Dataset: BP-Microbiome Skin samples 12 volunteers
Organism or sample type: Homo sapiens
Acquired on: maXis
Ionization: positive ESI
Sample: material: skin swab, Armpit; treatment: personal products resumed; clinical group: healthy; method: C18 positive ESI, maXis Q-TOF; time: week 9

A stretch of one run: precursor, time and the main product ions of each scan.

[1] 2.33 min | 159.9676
90.0855:409 97.0628:259 97.9639:331 99.9433:355 113.9613:999 131.9742:169 143.9974:355 159.9657:199

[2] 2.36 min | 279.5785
125.0607:294 135.1145:287 145.0082:390 149.0189:999 153.0577:280 159.0793:267 182.0586:438 183.0578:287 184.0732:630 185.0671:356 185.0860:472 191.0314:294 191.0947:424 223.0940:308 232.0693:725 237.0256:472 259.0261:452 259.0685:520 261.1227:294 263.0937:452 268.0720:965 277.0903:267

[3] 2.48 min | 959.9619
154.0920:408 309.1351:281 326.1037:281 346.3648:387 450.9848:281 458.9947:295 502.8749:317 588.6733:302 593.0900:359 613.8633:302 625.2438:317 668.9284:289 712.5961:387 781.6058:324 826.9792:387 832.0004:338 864.6895:302 889.0535:317 908.6375:401 933.5601:345 957.9952:886 959.9576:999

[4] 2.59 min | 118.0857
112.4717:176 118.0851:999

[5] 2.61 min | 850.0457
175.9892:302 234.9583:421 240.8791:421 269.9333:302 293.0994:368 295.9310:368 349.0819:440 403.1201:302 427.0167:486 456.1711:401 461.4895:414 474.0175:329 491.0340:394 513.9144:315 591.0245:335 593.1964:361 675.9815:388 733.0975:348 806.7078:394 807.0015:309 808.0016:723 850.0444:999

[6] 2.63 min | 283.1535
96.0529:269 97.0275:227 115.0883:305 125.0986:383 141.1018:241 163.0807:283 174.9017:283 186.9949:411 189.0064:255 191.1030:283 194.0879:269 211.1268:312 223.0911:283 233.0759:418 247.2423:198 251.0894:475 259.0773:390 261.2480:404 265.2021:453 267.0961:227 267.1351:135 283.1512:999

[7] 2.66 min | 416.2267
89.0591:436 123.1141:481 133.0911:509 142.0147:345 173.0819:390 177.1111:309 178.1158:563 201.0282:445 202.1020:999 216.1270:327 242.1456:390 246.0559:291 287.1064:327 299.9317:454 315.8114:472 316.2036:627 356.0956:327 361.1967:363 384.2089:427 391.0266:590 392.0612:136 416.2290:418

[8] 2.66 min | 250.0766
117.0522:175 117.0909:430 122.8629:44 125.1007:474 157.0872:394 163.0705:387 193.0645:401 217.1394:401 250.0785:999

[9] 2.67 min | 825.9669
238.9700:180 266.8817:306 283.0652:187 315.9043:184 321.9312:163 345.9652:177 356.1894:197 357.9147:160 387.1017:180 459.2373:166 507.0559:177 513.8242:156 541.1749:177 569.2112:204 581.9375:302 595.1345:170 617.7652:190 693.9431:224 714.4703:160 791.4846:217 824.0546:170 825.9658:999

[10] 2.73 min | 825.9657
224.0572:128 237.9356:128 245.8877:203 284.9012:135 355.9045:135 358.8959:140 381.8864:140 402.1310:108 435.0357:128 459.3483:153 469.9235:110 476.9522:143 536.0588:143 539.1932:143 540.2322:160 575.1029:153 673.9559:135 675.9185:138 695.9417:138 726.9800:140 744.0214:123 825.9644:999

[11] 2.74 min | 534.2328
137.0593:999 149.0650:252 162.0593:284 167.0728:300 182.0748:305 183.0902:258 197.0822:373 233.0820:279 253.1414:279 265.0859:242 271.0952:421 273.1138:242 274.1137:415 285.1294:273 297.1167:358 315.1208:626 433.1636:263 455.0891:247 477.1129:315 490.1535:258 498.1696:263 516.1929:252

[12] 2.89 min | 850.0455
152.8827:179 189.0229:162 255.0677:156 288.1348:176 296.0849:162 299.9271:148 313.0304:165 336.9438:187 359.9511:145 360.9966:156 411.9367:216 419.1375:159 426.2079:176 460.9687:150 471.0532:193 579.0425:148 602.1044:182 677.0041:176 685.1855:156 765.9513:148 807.9993:999 808.9947:275

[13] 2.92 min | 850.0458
129.0650:205 205.9995:205 257.1483:189 266.0575:197 273.0877:193 279.1326:185 283.1523:224 299.9388:232 301.1139:185 320.9217:220 343.1131:208 431.1263:197 501.9837:201 537.2377:205 563.9874:205 579.1909:232 599.1992:220 620.5998:263 716.2570:205 807.9991:999 809.0020:205 850.0449:197

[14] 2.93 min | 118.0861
116.9685:213 117.9272:204 118.0351:310 118.0864:999

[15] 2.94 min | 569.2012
168.0661:386 171.0767:486 172.0505:473 182.0641:466 219.1273:459 226.8990:366 229.1172:340 249.1089:999 256.0212:380 257.1421:333 267.1198:453 268.0881:433 307.1530:340 309.1177:420 319.0879:373 332.1046:340 355.0763:333 406.0472:346 566.1898:353 567.1030:353 567.2451:386 569.2032:733

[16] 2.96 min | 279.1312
98.1056:414 123.1165:274 149.0202:360 150.0253:378 151.0497:329 152.0359:268 152.0531:353 158.2005:475 169.0597:414 169.1993:305 181.0453:384 197.0821:408 205.0989:341 219.0213:286 228.1282:414 243.1566:658 251.0863:396 261.1324:347 263.1602:292 270.0673:286 271.8474:262 279.1273:999

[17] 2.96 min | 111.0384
74.9764:599 87.0034:649 88.0238:999 92.0241:75 96.0063:749 97.0256:562 98.9462:187 99.0134:899

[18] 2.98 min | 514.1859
109.0324:112 137.0625:116 140.0435:163 151.0349:114 160.0586:137 172.1077:135 181.0485:999 182.0473:137 311.0707:98 318.0622:119 339.0743:86 343.0991:240 398.1899:84 402.1227:121 409.2216:133 421.9502:121 433.1426:123 441.0725:119 441.4191:112 443.9830:79 493.0843:130 512.1042:112

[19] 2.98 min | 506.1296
133.1070:622 138.0981:693 149.1354:459 153.0966:581 175.1094:418 177.1632:683 191.1468:581 213.1796:469 229.0358:397 237.1235:408 244.1636:459 273.1237:469 275.1117:469 296.1942:632 346.1131:418 356.9663:601 423.1516:540 442.4764:622 446.1680:520 448.1058:459 495.1302:571 506.1366:999

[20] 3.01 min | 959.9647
229.9121:302 267.1187:366 268.0780:401 343.0981:253 355.9005:253 362.0018:366 451.2295:310 475.1173:549 486.0775:310 495.0683:443 546.1948:317 557.1296:338 601.9432:281 617.0933:274 673.2487:352 677.9610:338 761.0129:302 780.6220:295 803.0585:246 877.2673:387 957.9873:999 959.9572:281

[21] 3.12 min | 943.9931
140.0672:341 291.1324:302 295.0837:341 300.9934:503 305.0212:395 371.1711:310 412.1791:302 421.1263:364 474.9576:356 498.4983:341 505.9603:333 507.1549:465 541.1570:449 604.9618:349 614.1199:310 639.2095:294 792.8730:294 878.3638:364 899.1651:364 911.0366:302 941.4430:333 943.9886:999

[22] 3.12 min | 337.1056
75.9608:398 99.1124:120 177.1040:293 197.0683:466 212.1218:406 248.1279:188 261.0395:443 277.8224:300 278.1008:270 283.1693:278 313.7098:436 318.1619:338 319.2087:421 321.8709:45 329.1825:488 335.1802:210 337.1054:999

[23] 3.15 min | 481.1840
137.0578:999 138.0629:430 161.0588:389 163.0580:389 165.0568:465 211.0952:472 221.0590:541 225.0894:381 237.0883:798 239.0970:569 243.1127:361 266.0804:493 267.1678:611 285.1199:430 285.1732:590 297.1148:666 299.0823:389 309.1072:673 316.1368:506 325.0994:437 366.0453:430 421.1605:673

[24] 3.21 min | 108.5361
87.0028:577 98.3577:44 98.5112:999

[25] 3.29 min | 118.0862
79.9374:171 118.0870:999

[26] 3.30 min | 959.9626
237.0472:338 237.0747:359 258.0736:331 283.1490:549 288.0033:295 293.1914:302 326.1935:464 364.9620:394 398.0315:429 409.2219:324 438.1510:563 486.0734:373 533.1539:324 550.9629:310 587.0876:310 587.8489:302 643.1758:366 843.9757:366 869.8589:310 957.9722:549 958.0263:366 959.9735:999

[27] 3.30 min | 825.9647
137.0579:169 161.0562:189 191.1112:159 259.1702:159 263.9029:173 268.0782:153 271.1039:173 315.1654:166 318.0234:202 340.8963:186 353.9121:159 372.9424:199 499.1507:159 519.1690:216 613.1938:202 730.1995:156 755.8836:156 811.2483:176 821.9984:169 822.0397:173 823.2734:166 825.9749:999

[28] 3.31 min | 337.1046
107.0654:337 112.1200:225 135.0776:212 140.0695:87 143.0924:393 157.1073:287 183.1279:206 193.0509:368 227.0726:306 229.0540:231 253.9832:262 278.1338:343 283.1531:293 284.1501:312 291.1866:256 300.1523:262 301.0829:418 301.1605:212 303.1734:244 320.2145:319 335.1364:225 337.1036:999

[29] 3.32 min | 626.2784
239.2529:382 262.0971:507 265.0793:390 274.0940:445 289.0940:382 292.7253:663 297.1544:999 297.1944:453 298.1581:468 307.1252:484 315.1609:882 321.1449:492 331.1272:390 375.0745:429 385.1176:398 401.1213:453 404.0548:429 484.2607:437 499.2058:460 500.9467:437 587.3190:421 624.0168:382

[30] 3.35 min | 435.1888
107.0468:420 133.0658:454 167.0728:511 173.1343:534 177.0880:465 181.0516:443 191.0727:636 219.1301:375 235.0943:681 245.0872:363 284.0629:772 325.0813:409 341.2156:590 350.0818:465 357.1218:749 382.2166:579 399.2460:670 401.1588:431 415.0776:363 417.1494:999 419.2149:488 424.0969:840

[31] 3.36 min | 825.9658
149.0578:184 151.0372:230 152.0482:194 169.0437:197 230.9201:184 266.1548:197 317.8958:171 333.1269:162 338.0394:200 345.0564:165 360.9060:165 421.0974:184 433.1305:249 463.1394:171 469.2859:226 471.9554:197 549.1560:320 566.1659:168 581.9261:171 690.4565:178 822.0275:165 825.9680:999

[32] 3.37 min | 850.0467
167.0676:173 200.0402:160 246.9205:139 258.9206:125 320.1505:184 322.1668:208 356.1333:139 358.1557:205 391.9276:184 431.9439:264 453.2462:160 486.8977:142 508.9604:125 516.0935:212 521.2819:135 551.1542:156 633.1072:128 653.1103:146 779.3234:132 807.9969:999 809.0051:139 830.1895:128

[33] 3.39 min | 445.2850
89.0582:463 102.0670:283 134.0928:296 148.1079:270 190.1177:343 193.1558:274 204.1037:279 233.0791:999 234.0816:476 235.0985:236 252.1742:309 289.1886:249 293.0995:244 296.1945:317 389.9074:270 391.1999:249 395.2167:240 428.2706:377 436.7753:283 437.2770:454 437.7724:291 445.2912:296

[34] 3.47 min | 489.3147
88.0462:380 124.0781:537 133.0850:768 177.1118:388 198.0685:403 199.0966:403 210.1113:567 215.9723:380 226.9588:365 252.1647:507 261.1485:455 269.1077:470 275.0558:388 289.1784:425 318.1971:425 411.1382:447 415.0493:395 468.2357:380 472.2836:373 473.2648:477 480.7969:999 481.3003:403

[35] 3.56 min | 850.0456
125.0319:364 182.9637:382 255.0995:401 260.8915:327 271.9424:321 339.1184:351 371.1554:382 421.1341:358 451.9605:370 510.1314:395 519.2006:351 537.2330:364 553.1253:321 636.9594:413 653.1356:537 667.1917:376 740.6523:358 765.5826:345 808.0012:999 808.9946:647 847.8203:351 850.0436:549

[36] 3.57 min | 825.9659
181.0623:223 205.0477:223 224.0809:240 238.9454:257 242.0963:201 265.9505:227 283.0954:197 301.1725:266 303.1006:399 309.1071:193 325.2354:287 330.2197:214 367.1870:193 379.1022:283 499.1683:214 534.1273:270 562.1618:197 581.9210:321 693.9315:227 721.1439:223 822.0034:189 825.9661:999

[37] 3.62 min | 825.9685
167.0728:308 181.0463:302 235.0254:308 246.1496:340 263.9056:405 288.0404:356 289.1751:292 297.1841:335 319.9300:351 324.1931:400 339.8914:335 417.0727:313 423.0619:346 439.1003:313 525.1789:340 537.1686:292 578.1437:265 591.6386:270 682.5968:319 688.1915:297 690.9477:405 825.9607:999

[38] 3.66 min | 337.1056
123.0835:623 131.0942:966 222.0679:344 235.0771:655 237.0166:557 244.0985:557 259.0710:983 270.0183:639 279.1602:639 283.1289:803 319.2938:835 321.0154:917 321.2398:754 335.1702:999 335.2018:606

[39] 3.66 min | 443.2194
93.0760:476 96.0510:309 103.0737:327 166.1132:327 173.1134:327 218.0515:268 226.0847:315 226.1090:297 263.0924:238 278.0476:232 325.0885:208 327.2318:291 328.7511:226 329.1176:660 329.2018:214 387.1293:220 388.2134:309 393.2628:250 401.0952:363 426.9798:250 441.2022:392 443.2224:999

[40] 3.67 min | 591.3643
102.0711:999 133.0842:304 133.1002:427 137.0579:376 194.1378:319 207.0652:427 221.1387:311 244.1358:326 252.1742:449 268.1498:485 273.0943:362 283.1089:413 314.9749:333 346.7312:311 365.1405:340 405.0583:355 451.1242:319 491.1574:319 497.9211:398 502.3446:326 535.2904:340 571.0389:304

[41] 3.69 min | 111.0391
88.0239:451 90.0082:621 92.0566:536 96.0101:183 97.0296:901 99.0115:560 100.0328:877 111.0428:999

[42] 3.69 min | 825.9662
167.0652:206 192.0771:206 205.0564:206 212.9216:251 229.9304:210 236.9371:190 245.9065:198 293.1677:218 331.0332:239 357.9101:247 465.2169:255 531.0723:243 581.9310:198 591.1989:206 618.8533:210 624.2305:218 627.2390:198 677.9721:214 719.1439:194 720.6213:226 752.2429:235 825.9595:999

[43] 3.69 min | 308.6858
85.0265:423 99.0412:557 99.0788:970 101.0634:442 107.0471:653 131.0533:442 148.0862:730 153.1017:423 161.0891:471 162.0233:999 165.0517:509 165.1028:836 167.0189:423 167.1294:653 185.1349:423 187.1201:624 254.1512:605 257.1740:759 265.0988:500 276.1681:471 307.1600:471 308.6880:663

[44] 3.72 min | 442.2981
99.0788:442 123.0439:500 133.0820:401 147.1010:434 168.0998:434 179.1443:483 183.0689:532 209.1186:360 225.0792:475 228.1055:418 245.0626:401 267.1939:401 323.1813:459 329.1265:999 331.1248:360 345.0309:336 349.1827:540 353.9649:377 423.2219:401 424.2162:344 425.2814:418 442.2996:786

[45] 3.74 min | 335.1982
97.9895:521 99.9433:307 127.0786:324 135.0407:341 137.1278:555 144.0070:359 149.0603:598 150.0619:401 157.1597:504 162.0212:999 185.0402:538 187.1228:418 251.0958:427 270.0674:427 271.1007:452 291.1019:376 300.9209:256 318.1440:341 319.1802:230 325.6803:632 333.1198:487 333.1669:341

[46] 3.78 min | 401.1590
85.0284:911 153.0917:999 175.1121:925 183.0336:705 187.0764:705 195.1723:764 215.0967:793 221.0559:778 229.0900:764 229.1441:837 238.0643:720 247.0704:940 281.0821:808 299.0820:778 323.0866:764 336.1013:823 339.1197:778 343.1129:749 365.1974:823 368.1284:881 382.8425:955 383.1400:764

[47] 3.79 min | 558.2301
139.0783:315 140.0677:999 143.1090:272 145.1183:327 167.0680:381 194.0824:254 203.0004:375 227.0665:333 321.1541:442 331.1197:333 337.1882:291 347.2310:291 354.2486:333 359.0464:321 371.8987:260 391.2902:381 400.2793:297 475.2214:291 477.2517:303 484.1379:315 511.0612:272 537.2098:430

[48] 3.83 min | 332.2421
85.0301:413 107.0510:342 109.0948:266 121.0409:250 122.0711:315 128.0440:331 145.0514:255 149.0606:554 150.0594:402 162.0214:386 181.1051:320 198.1189:353 203.0911:320 210.0682:233 211.0720:201 215.1435:326 233.1518:331 277.1368:201 280.2031:244 290.8814:244 321.2256:293 332.2444:999

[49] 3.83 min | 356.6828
99.0869:406 104.1069:999 116.0201:342 131.0487:367 135.1192:393 137.1301:470 152.1119:393 163.0757:400 164.9265:438 179.0484:419 184.0738:960 184.1084:580 189.1350:348 227.1355:354 258.1130:632 265.1764:380 268.1651:690 304.1399:354 305.1759:483 323.0881:367 330.1223:387 356.6831:354

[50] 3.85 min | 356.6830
104.1117:888 105.1018:691 142.0243:727 162.0211:604 167.1396:727 169.0856:703 179.0450:789 184.0700:999 194.0770:691 225.1029:740 236.0780:876 258.9239:777 268.1596:641 289.0906:617 303.1907:802 317.0953:654 331.2031:604 337.1483:753 339.1222:777 348.6773:851 353.9683:666 356.6859:715

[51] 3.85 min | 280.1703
119.0242:253 120.8901:546 122.0271:599 137.0649:786 149.0184:706 149.1355:612 156.0054:733 204.9567:906 207.1024:413 221.1476:826 223.1238:479 244.0924:266 253.1285:506 258.8919:999 268.0945:746 278.1947:879

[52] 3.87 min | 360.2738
85.0259:430 105.0325:284 119.0844:213 123.0526:256 150.9544:284 162.0184:235 163.0734:643 164.0772:235 167.1062:235 167.1499:203 181.0543:235 181.1523:235 184.0706:185 191.1332:185 283.1953:256 326.1180:195 327.1815:195 331.2067:213 335.1364:188 341.2340:384 343.1941:210 360.2717:999

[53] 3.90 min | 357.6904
85.0301:157 88.0369:125 92.8785:101 95.0890:103 104.1058:109 123.1209:125 162.0172:210 163.0775:97 170.0382:119 173.0637:125 177.0351:125 179.0498:111 181.1479:113 184.0723:999 211.1326:105 258.1056:127 269.1640:135 298.1272:113 301.1381:97 338.2112:105 353.2660:105 357.6905:210

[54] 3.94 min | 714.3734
104.1056:354 184.0275:221 184.0724:999 185.0726:207 232.0725:236 245.0125:389 255.0995:236 279.0994:305 280.9723:217 283.0955:226 319.1234:217 353.2804:280 357.1131:290 358.2560:236 429.8642:236 477.2476:212 536.3258:251 635.1898:246 641.1809:315 655.3069:374 674.7510:285 714.3796:994

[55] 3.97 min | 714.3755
137.0556:410 143.0853:544 183.0768:401 184.0766:919 192.0771:464 195.0753:490 239.1270:544 255.2108:526 257.1325:500 284.1033:526 308.9745:589 330.1766:526 373.0731:455 408.2414:401 445.9040:437 477.0219:776 506.4970:633 513.2706:518 544.6680:571 574.3217:731 613.0858:401 714.3677:999

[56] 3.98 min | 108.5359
93.6388:48 96.0082:516 97.4000:48 98.5126:999

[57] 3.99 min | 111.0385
87.0066:642 96.0101:999 97.0257:714 98.8632:309 99.0146:904 100.0368:285 111.0407:583

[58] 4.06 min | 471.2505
133.1026:251 165.0772:239 172.9566:251 176.0605:224 179.1043:251 187.1092:270 188.0387:255 189.0230:231 255.0986:285 267.1028:251 293.2067:270 295.2579:243 309.1508:444 311.9412:228 357.1496:999 357.2260:266 359.1508:231 369.6865:281 405.0265:255 408.1370:224 454.2328:259 471.2490:806

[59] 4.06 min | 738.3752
104.1054:560 144.0739:298 163.0783:212 184.0724:999 185.0791:208 207.0624:212 264.0705:212 281.0757:230 364.1917:267 431.1513:316 493.2393:212 520.5744:267 651.2222:212 660.3599:217 687.4410:235 692.3177:230 692.4955:208 697.1329:244 700.1805:267 720.3834:249 721.3687:226 738.3755:981

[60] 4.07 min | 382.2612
107.0880:999 144.1049:517 155.1277:573 162.0164:640 165.0849:730 175.1307:640 184.0722:898 191.0646:528 195.1252:427 199.1107:404 247.0800:505 258.1025:640 259.0935:494 276.1714:561 299.2130:460 313.1959:719 319.0560:404 322.0065:415 344.2041:438 363.0999:449 367.2101:505 380.6755:651
